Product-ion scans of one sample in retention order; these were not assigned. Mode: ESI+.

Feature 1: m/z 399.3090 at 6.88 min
117.046: 23
130.156: 28
142.942: 32
149.055: 21
153.133: 16
154.966: 17
163.074: 32
251.137: 22
265.147: 28
277.100: 17
285.028: 21
291.043: 25
297.241: 20
312.031: 25
313.036: 21
337.102: 19
340.226: 22
365.267: 25
375.142: 19
397.164: 23
397.239: 23
399.311: 100

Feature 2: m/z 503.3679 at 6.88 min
117.094: 100
135.082: 41
155.110: 48
162.948: 33
166.130: 66
173.084: 42
175.130: 60
204.156: 62
233.078: 53
233.171: 42
267.156: 37
278.077: 36
291.131: 41
325.883: 34
380.187: 39
386.203: 54
402.981: 36
407.097: 37
423.990: 39
441.222: 39
483.437: 36
501.329: 35

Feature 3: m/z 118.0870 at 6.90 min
96.512: 9
97.858: 10
118.087: 100

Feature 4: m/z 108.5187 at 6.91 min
97.516: 36
98.514: 100

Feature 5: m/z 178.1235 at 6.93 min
91.053: 20
105.030: 29
111.043: 19
119.049: 15
136.077: 17
142.123: 20
150.093: 24
155.072: 25
160.078: 14
178.125: 100

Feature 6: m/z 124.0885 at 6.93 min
79.015: 44
91.025: 24
116.969: 24
124.089: 100

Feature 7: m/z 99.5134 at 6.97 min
79.019: 100
93.006: 91
97.028: 82

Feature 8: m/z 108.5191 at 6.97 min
87.963: 34
97.513: 59
98.515: 100

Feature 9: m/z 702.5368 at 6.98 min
163.078: 42
211.099: 48
216.145: 54
243.118: 41
271.261: 61
283.202: 43
295.052: 63
313.247: 47
326.271: 57
365.136: 66
407.058: 100
409.055: 47
446.730: 43
495.509: 41
503.979: 50
529.106: 58
541.191: 42
564.541: 59
601.329: 48
654.950: 44
666.754: 56
685.504: 41

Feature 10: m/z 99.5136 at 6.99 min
79.017: 100
94.004: 83
97.006: 83

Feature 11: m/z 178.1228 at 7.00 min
90.886: 23
101.080: 2
135.929: 12
147.084: 20
153.936: 11
158.993: 13
178.122: 100

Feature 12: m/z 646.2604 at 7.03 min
100.135: 15
117.091: 19
125.063: 19
149.060: 66
150.059: 16
243.106: 16
261.110: 20
315.128: 25
316.129: 16
317.133: 19
335.145: 16
337.107: 100
338.123: 20
339.105: 21
351.077: 17
409.021: 17
438.217: 20
449.002: 19
542.945: 18
618.324: 15
632.577: 23
638.390: 18

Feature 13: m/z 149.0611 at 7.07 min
77.992: 4
101.937: 4
105.034: 18
105.131: 5
106.040: 9
114.869: 7
129.160: 7
149.061: 100

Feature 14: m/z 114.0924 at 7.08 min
85.064: 20
97.066: 13
114.093: 100

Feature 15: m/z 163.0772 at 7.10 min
105.031: 17
113.970: 18
160.962: 16
163.077: 100

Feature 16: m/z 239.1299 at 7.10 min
95.051: 35
97.062: 31
105.035: 58
106.067: 33
133.091: 40
141.090: 8
153.133: 17
153.939: 21
163.076: 100
164.084: 32
179.074: 21
191.003: 33
195.051: 27
198.075: 29
210.184: 30
215.188: 32
221.122: 23
221.148: 30
223.130: 25
224.156: 18
239.134: 52

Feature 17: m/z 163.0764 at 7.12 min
79.044: 36
105.034: 100
106.046: 19
120.083: 27
125.990: 36
132.949: 26
150.998: 3
163.079: 88

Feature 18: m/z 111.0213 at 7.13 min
79.997: 18
87.004: 56
88.006: 32
97.013: 100
98.010: 57
100.016: 83
101.008: 57
101.096: 49
106.011: 6
109.021: 60
111.025: 15

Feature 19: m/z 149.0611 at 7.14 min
89.892: 2
103.107: 8
105.034: 31
106.038: 6
116.051: 11
133.082: 3
149.062: 100

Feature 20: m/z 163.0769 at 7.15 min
105.035: 53
106.040: 30
117.055: 20
119.957: 30
122.085: 25
124.085: 30
135.043: 26
146.951: 16
153.020: 31
163.078: 100

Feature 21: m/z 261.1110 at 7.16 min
129.013: 21
176.094: 10
200.106: 20
207.138: 14
209.154: 16
225.148: 9
238.010: 19
254.906: 21
259.292: 18
261.111: 100

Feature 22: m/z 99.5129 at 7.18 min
88.004: 100
88.025: 42
96.017: 53
97.025: 50

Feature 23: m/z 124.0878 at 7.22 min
80.876: 11
82.025: 30
124.088: 100

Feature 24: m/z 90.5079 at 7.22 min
79.019: 46
87.009: 100
88.021: 57

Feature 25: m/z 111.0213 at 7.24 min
86.933: 7
87.006: 92
97.007: 98
99.014: 22
100.013: 100
101.006: 67

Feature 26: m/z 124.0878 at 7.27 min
84.865: 37
106.079: 46
124.087: 100

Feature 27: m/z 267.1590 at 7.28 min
96.860: 8
109.102: 16
113.100: 9
131.133: 2
147.081: 12
153.094: 16
184.882: 11
185.137: 17
207.136: 16
209.120: 13
214.935: 5
221.146: 13
226.032: 13
229.940: 3
230.148: 12
231.057: 15
238.919: 12
244.011: 19
267.158: 100

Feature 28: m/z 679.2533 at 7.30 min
128.883: 2
171.063: 2
176.818: 2
243.105: 3
265.974: 2
269.014: 2
280.163: 2
288.067: 2
337.108: 51
337.173: 2
338.112: 16
339.112: 5
346.919: 2
361.188: 2
364.141: 2
364.292: 2
364.995: 3
365.138: 100
366.140: 25
367.141: 7
396.223: 2
408.781: 2

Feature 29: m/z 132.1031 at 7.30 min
82.052: 22
86.099: 100
86.945: 6
87.099: 6
115.963: 16
116.982: 19
130.163: 25
132.104: 88

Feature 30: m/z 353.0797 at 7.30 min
101.042: 29
109.102: 48
114.136: 38
125.121: 31
129.072: 31
184.074: 71
216.146: 35
224.109: 27
229.197: 32
264.271: 27
266.110: 27
267.019: 29
289.239: 29
291.207: 44
313.295: 62
331.308: 27
334.302: 31
336.315: 31
343.289: 31
351.162: 28
351.214: 100
351.301: 32

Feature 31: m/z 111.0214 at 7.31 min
85.986: 18
88.005: 60
97.010: 83
98.015: 100
99.015: 77
100.018: 43
106.022: 63
109.024: 90

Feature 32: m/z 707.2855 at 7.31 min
147.046: 12
184.074: 23
226.801: 10
233.089: 12
240.085: 9
264.983: 11
270.162: 12
311.288: 11
337.108: 29
356.969: 9
362.190: 12
365.140: 100
366.141: 12
389.046: 10
389.250: 10
395.104: 10
433.239: 9
455.115: 9
576.317: 9
591.443: 10
704.593: 10
705.609: 10

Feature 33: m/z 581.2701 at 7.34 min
133.087: 22
133.854: 26
186.125: 27
233.183: 20
255.236: 25
262.107: 20
265.143: 25
267.157: 100
268.164: 26
331.231: 24
337.105: 50
337.170: 25
338.108: 72
359.158: 22
365.135: 35
365.188: 20
395.099: 20
408.001: 26
416.274: 21
441.131: 25
515.230: 24
544.536: 26

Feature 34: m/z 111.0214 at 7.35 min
83.054: 58
88.005: 55
88.999: 52
97.013: 100
99.014: 56
100.014: 50
101.018: 77
106.016: 79
107.046: 15
111.024: 91

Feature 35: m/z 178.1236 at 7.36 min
113.009: 21
126.064: 2
178.123: 100

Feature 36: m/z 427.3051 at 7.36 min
86.092: 18
105.037: 27
114.095: 25
123.124: 29
160.995: 28
195.038: 18
229.124: 26
247.731: 24
254.887: 22
301.127: 24
311.293: 22
313.895: 19
314.174: 28
330.020: 18
365.140: 23
391.252: 19
393.272: 21
408.354: 18
409.307: 31
410.688: 24
425.288: 56
427.306: 100

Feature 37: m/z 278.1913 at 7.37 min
91.057: 16
95.051: 9
107.085: 9
107.950: 10
117.071: 14
123.117: 7
142.952: 9
157.050: 7
166.074: 9
179.087: 9
183.097: 9
191.088: 16
195.132: 7
204.898: 9
208.146: 9
225.163: 9
233.133: 12
235.947: 9
257.066: 8
261.156: 10
275.112: 11
278.193: 100

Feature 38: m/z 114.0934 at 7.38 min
97.062: 22
110.017: 26
114.093: 100

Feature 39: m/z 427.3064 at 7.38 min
95.082: 10
107.083: 11
172.118: 9
178.123: 9
184.172: 7
185.118: 11
247.243: 10
249.967: 8
287.271: 11
324.324: 7
330.027: 8
336.337: 9
350.244: 8
364.983: 9
374.042: 9
382.929: 8
389.277: 6
404.719: 11
408.021: 11
425.290: 100
425.371: 9
427.310: 82

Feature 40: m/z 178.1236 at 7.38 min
119.049: 17
129.056: 34
135.930: 29
136.078: 32
153.941: 32
158.946: 16
178.125: 100

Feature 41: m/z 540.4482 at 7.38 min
89.061: 33
139.917: 42
175.983: 33
178.017: 33
223.042: 35
224.076: 41
225.113: 34
284.173: 34
311.172: 35
324.987: 31
327.202: 32
328.191: 37
333.209: 32
337.102: 100
338.126: 42
343.071: 33
353.275: 36
365.134: 33
395.111: 32
523.426: 30
538.665: 30
540.446: 42

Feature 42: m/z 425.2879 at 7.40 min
88.049: 5
101.062: 7
119.081: 6
180.989: 9
183.097: 6
216.251: 5
237.047: 5
261.106: 6
285.068: 6
303.840: 5
349.189: 6
353.214: 5
357.787: 5
367.173: 6
367.264: 6
378.940: 6
390.681: 6
391.326: 5
400.128: 6
423.200: 5
423.352: 5
425.288: 100

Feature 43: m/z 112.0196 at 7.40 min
88.008: 76
89.007: 100
109.016: 49
109.932: 24

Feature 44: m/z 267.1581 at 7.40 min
99.044: 17
123.080: 21
125.059: 16
153.094: 23
165.166: 13
184.798: 18
185.128: 20
199.058: 28
226.902: 17
249.146: 22
260.169: 11
267.156: 100

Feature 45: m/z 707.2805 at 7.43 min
141.040: 22
163.085: 30
184.072: 23
185.082: 24
200.795: 23
233.076: 34
267.128: 26
305.721: 17
308.201: 20
331.200: 20
337.113: 22
365.136: 100
365.217: 25
366.145: 42
367.154: 23
389.177: 22
395.064: 24
410.078: 25
657.199: 18
663.426: 19
704.423: 21
704.574: 44

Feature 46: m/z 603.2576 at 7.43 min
81.018: 53
161.033: 36
190.917: 31
218.111: 40
255.147: 33
261.114: 33
271.250: 45
289.149: 49
291.118: 33
293.171: 35
303.223: 53
311.269: 36
337.102: 51
360.359: 49
365.131: 100
365.160: 50
365.196: 55
366.144: 29
409.056: 40
461.244: 31
469.542: 42
479.271: 39

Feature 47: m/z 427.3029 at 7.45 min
114.097: 20
136.010: 30
139.078: 20
175.965: 21
233.083: 25
236.066: 24
238.052: 22
250.167: 23
261.039: 23
268.006: 19
293.998: 20
313.268: 32
317.993: 23
324.325: 30
335.185: 28
335.910: 24
356.029: 29
381.289: 27
392.133: 23
424.723: 22
425.285: 87
427.304: 100

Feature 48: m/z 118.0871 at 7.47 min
84.163: 11
99.767: 14
107.542: 19
107.628: 9
118.088: 100

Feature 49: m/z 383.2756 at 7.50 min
127.074: 14
149.062: 22
151.987: 10
155.107: 22
163.078: 20
179.114: 23
208.821: 17
223.101: 13
225.103: 14
243.829: 16
283.282: 16
295.879: 10
313.187: 19
316.280: 15
321.171: 15
326.228: 4
336.151: 15
359.048: 19
367.291: 10
381.119: 11
381.332: 15
383.274: 100

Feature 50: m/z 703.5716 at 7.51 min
163.075: 41
163.082: 39
177.119: 31
184.075: 88
205.089: 32
280.872: 36
310.001: 37
311.210: 33
337.115: 29
339.182: 29
365.136: 100
365.210: 31
371.164: 31
385.196: 34
386.798: 33
388.175: 36
389.200: 35
391.193: 34
391.311: 31
457.092: 40
493.988: 29
703.565: 44

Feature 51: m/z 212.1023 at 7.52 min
97.992: 10
105.033: 56
106.044: 20
113.066: 13
119.083: 13
136.115: 8
149.060: 100
149.084: 17
150.064: 31
150.910: 7
151.071: 11
152.048: 9
152.148: 10
169.126: 11
172.848: 4
189.093: 17
195.107: 12
212.105: 13

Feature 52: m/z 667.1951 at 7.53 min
117.094: 43
149.065: 30
227.205: 34
231.153: 35
234.079: 31
334.923: 37
337.105: 61
337.148: 34
350.210: 35
351.122: 80
351.174: 40
351.220: 60
352.210: 31
353.076: 100
353.132: 35
353.955: 38
355.287: 46
365.133: 57
385.356: 42
629.461: 34
664.450: 34
665.436: 34

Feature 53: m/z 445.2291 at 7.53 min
123.042: 42
129.902: 4
132.102: 66
132.125: 32
135.001: 36
175.009: 15
178.168: 4
233.082: 100
234.079: 21
235.834: 27
315.108: 14
315.242: 16
330.232: 10
331.082: 20
362.999: 9
399.199: 34
401.183: 21
405.219: 19
443.154: 31
443.196: 23
443.339: 71
445.235: 55

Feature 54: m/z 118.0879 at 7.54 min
90.039: 10
105.007: 10
118.087: 100

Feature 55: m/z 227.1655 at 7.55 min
85.866: 38
105.033: 83
108.091: 44
109.064: 30
109.108: 34
115.965: 39
127.115: 30
133.099: 36
149.066: 100
149.140: 38
151.113: 40
152.119: 42
161.970: 30
164.985: 46
166.097: 36
169.087: 39
184.990: 53
191.151: 49
198.022: 35
208.069: 43
209.151: 51
211.099: 62

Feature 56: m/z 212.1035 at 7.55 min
87.087: 15
93.071: 14
99.044: 11
105.035: 38
106.040: 11
123.948: 13
149.061: 100
149.140: 3
150.063: 12
152.188: 5
170.131: 7
177.087: 13
193.154: 15
195.129: 15

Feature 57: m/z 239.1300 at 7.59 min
81.070: 35
105.035: 93
117.089: 35
118.094: 28
120.075: 9
133.082: 26
133.103: 42
156.816: 36
163.076: 100
164.079: 33
193.127: 41
197.011: 37
214.949: 22
223.131: 34
224.129: 31
231.922: 4
239.126: 34

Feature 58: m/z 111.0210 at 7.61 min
77.999: 10
86.937: 34
88.005: 46
89.003: 45
92.023: 50
97.013: 52
97.115: 14
98.955: 26
100.017: 41
106.009: 31
109.021: 100
111.022: 48

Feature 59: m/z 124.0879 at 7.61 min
89.014: 17
124.088: 100

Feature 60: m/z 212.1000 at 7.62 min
79.960: 9
84.958: 11
84.973: 4
95.049: 12
98.963: 10
105.034: 16
106.038: 8
109.062: 10
120.952: 2
127.119: 10
133.098: 9
135.082: 10
135.108: 11
149.060: 100
150.066: 12
151.859: 5
162.991: 9
165.097: 9
195.101: 10
195.132: 7

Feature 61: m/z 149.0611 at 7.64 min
91.055: 3
98.947: 4
100.912: 6
105.033: 29
106.034: 10
126.974: 3
131.053: 7
147.048: 7
149.062: 100

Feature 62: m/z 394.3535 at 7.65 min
126.969: 54
143.002: 43
155.008: 49
173.013: 41
185.012: 61
195.126: 40
202.874: 46
209.079: 37
219.084: 44
223.089: 53
234.091: 73
267.011: 49
270.093: 42
336.223: 49
337.105: 100
347.181: 41
349.188: 54
350.199: 75
354.194: 47
368.206: 50
372.204: 48
377.316: 39

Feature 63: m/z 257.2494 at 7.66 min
81.072: 10
83.047: 9
85.103: 11
89.061: 11
99.086: 13
103.038: 9
103.076: 18
117.092: 8
135.117: 19
137.105: 10
150.130: 9
163.076: 11
177.119: 9
187.173: 8
190.056: 9
216.000: 10
219.211: 9
235.889: 9
239.171: 8
239.238: 9
245.153: 9
257.249: 100

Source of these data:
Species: Homo sapiens
Instrument: maXis
Preparation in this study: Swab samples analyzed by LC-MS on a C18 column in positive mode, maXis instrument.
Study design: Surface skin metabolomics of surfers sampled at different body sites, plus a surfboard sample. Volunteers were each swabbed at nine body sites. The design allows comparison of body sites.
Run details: method: C18 column, positive mode, maXis; material: skin swab, navel
Title: Surferbiome London
